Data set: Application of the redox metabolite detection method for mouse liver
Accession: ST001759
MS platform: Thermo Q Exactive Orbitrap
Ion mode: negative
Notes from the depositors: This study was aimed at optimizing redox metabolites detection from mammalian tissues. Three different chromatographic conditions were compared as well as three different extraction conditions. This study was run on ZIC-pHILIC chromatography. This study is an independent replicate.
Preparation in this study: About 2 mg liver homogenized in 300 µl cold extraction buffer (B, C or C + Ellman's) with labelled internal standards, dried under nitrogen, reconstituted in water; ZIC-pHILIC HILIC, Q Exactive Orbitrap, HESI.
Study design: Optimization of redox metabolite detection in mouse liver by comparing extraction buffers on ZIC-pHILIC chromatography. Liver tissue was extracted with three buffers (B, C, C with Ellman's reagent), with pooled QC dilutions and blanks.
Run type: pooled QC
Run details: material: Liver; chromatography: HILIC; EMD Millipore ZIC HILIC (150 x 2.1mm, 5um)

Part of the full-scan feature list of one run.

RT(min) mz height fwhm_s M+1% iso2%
3.96 235.121 9.0e4 4 - -
3.99 707.144 1.2e5 16 - -
3.99 158.127 1.2e5 524 - -
3.99 494.891 1.2e5 7 - -
3.99 254.221 1.1e5 101 - -
3.99 394.915 1.0e5 6 - -
3.99 233.977 8.7e4 3 - -
3.99 225.186 8.0e4 6 - -
3.99 394.763 5.1e4 6 - -
4.01 395.023 9.2e4 3 - -
4.01 367.358 4.4e4 11 - -
4.01 417.951 1.4e5 19 - -
4.01 305.212 5.1e4 12 - -
4.04 284.268 1.4e5 65 - -
4.04 280.236 9.7e4 21 - -
4.04 297.047 9.3e4 256 - -
4.04 432.921 9.3e4 16 - -
4.04 532.946 7.3e4 9 - -
4.04 735.176 6.4e4 12 - -
4.04 418.942 5.9e4 15 - -
4.04 472.942 5.5e4 9 - -
4.04 270.251 4.2e4 4 - -
4.06 239.202 6.1e4 61 - -
4.06 135.030 1.4e5 65 - -
4.06 111.009 6.6e4 81 - -
4.06 224.083 6.2e4 5 - -
4.06 185.118 5.6e4 59 - -
4.06 257.240 5.2e4 3 - -
4.06 835.908 4.6e4 11 - -
4.06 297.244 3.7e4 9 - -
4.06 394.901 3.5e4 3 - -
4.06 483.897 3.0e4 6 - -
4.09 343.967 1.4e5 27 23 -
4.09 129.056 1.3e5 360 - -
4.09 135.945 1.1e5 75 - -
4.09 457.943 4.3e4 3 - -
4.09 163.113 4.2e4 44 - -
4.09 309.280 3.7e4 4 - -
4.09 414.096 3.7e4 8 - -
4.09 107.934 3.6e4 36 - -
4.09 257.870 2.6e4 3 - -
4.09 277.217 2.0e4 6 - -
4.09 456.887 1.9e4 15 - -
4.11 103.004 6.6e4 9 - -
4.11 122.025 5.1e4 36 - -
4.11 262.153 4.1e4 3 - -
4.11 818.559 4.1e4 11 - -
4.11 820.574 3.5e4 12 - -
4.11 159.066 3.1e4 41 - -
4.11 562.905 2.9e4 27 - -
4.11 251.165 1.8e4 8 - -
4.13 576.917 2.4e4 12 - -
4.14 856.889 7.4e4 16 35 -
4.14 117.056 5.3e4 140 - -
4.14 194.082 4.8e4 152 - -
4.14 364.991 4.6e4 6 - -
4.14 149.995 4.3e4 14 - -
4.14 125.061 3.0e4 17 - -
4.14 185.009 2.9e4 17 - -
4.14 182.989 2.9e4 20 - -
4.14 663.121 2.9e4 9 - -
4.14 341.197 2.2e4 11 - -
4.14 293.143 2.2e4 3 - -
4.14 153.056 1.9e4 11 - -
4.16 506.948 3.1e4 17 - -
4.16 159.103 2.8e4 32 - -
4.16 472.913 2.6e4 17 - -
4.16 345.963 2.0e4 6 - -
4.16 450.923 1.9e4 15 - -
4.16 102.064 1.9e4 8 - -
4.16 139.077 1.8e4 11 - -
4.16 108.045 1.6e4 6 - -
4.18 538.885 2.0e4 26 - -
4.19 257.963 3.8e4 5 - -
4.19 163.040 2.9e4 23 - -
4.19 286.919 2.1e4 6 - -
4.19 381.375 1.8e4 9 - -
4.19 295.207 1.6e4 11 - -
4.21 490.412 2.3e4 17 - -
4.21 522.911 7.4e4 21 - -
4.21 137.024 4.0e4 93 - -
4.21 160.062 2.9e4 6 - -
4.21 154.015 2.9e4 12 - -
4.21 225.150 2.1e4 5 - -
4.21 145.087 2.1e4 17 - -
4.21 144.976 2.0e4 9 - -
4.21 123.009 1.9e4 8 - -
4.21 227.129 1.6e4 13 - -
4.24 122.033 4.2e4 301 - -
4.24 584.978 3.9e4 9 - -
4.24 121.041 3.7e4 14 - -
4.24 191.108 3.0e4 12 - -
4.24 213.015 2.6e4 12 - -
4.24 269.212 2.2e4 41 - -
4.24 221.155 1.9e4 8 - -
4.24 321.174 1.7e4 6 - -
4.26 110.976 3.9e4 20 - -
4.26 283.255 3.7e4 21 - -
4.26 311.296 3.0e4 26 - -
4.26 105.056 2.9e4 66 - -
